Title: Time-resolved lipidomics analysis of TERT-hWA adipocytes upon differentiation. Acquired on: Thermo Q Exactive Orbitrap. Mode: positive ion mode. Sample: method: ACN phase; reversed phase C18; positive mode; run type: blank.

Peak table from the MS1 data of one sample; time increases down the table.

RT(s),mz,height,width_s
1661,347.891,8.9e4,182
1661,322.869,6.8e4,135
1661,380.228,6.7e4,320
1661,311.295,6.5e4,277
1661,428.130,4.3e4,21
1664,295.227,1.2e5,455
1664,270.280,1.1e5,960
1664,765.579,1.1e5,466
1664,462.147,7.4e4,174
1664,585.450,7.0e4,251
1664,322.296,5.4e4,50
1667,276.879,9.4e4,742
1667,320.207,9.2e4,753
1667,301.988,7.1e4,323
1667,476.419,6.7e4,204
1667,585.476,5.5e4,32
1667,307.304,5.2e4,58
1667,389.112,4.9e4,21
1667,334.332,4.6e4,21
1669,344.105,1.2e5,1295
1669,351.178,7.0e4,604
1669,524.396,6.0e4,243
1669,400.249,5.2e4,32
1669,263.164,4.6e4,18
1672,306.191,8.5e4,745
1672,337.163,8.2e4,798
1672,310.223,7.4e4,487
1672,316.212,6.5e4,90
1672,360.202,5.0e4,42
1674,538.146,7.2e4,47
1674,257.175,6.5e4,410
1674,367.210,6.3e4,312
1674,427.231,5.4e4,26
1677,364.234,8.2e4,495
1677,488.956,6.3e4,26
1677,291.872,5.7e4,127
1677,330.264,5.6e4,127
1677,290.277,5.5e4,48
1680,277.142,1.3e5,569
1680,265.180,1.3e5,458
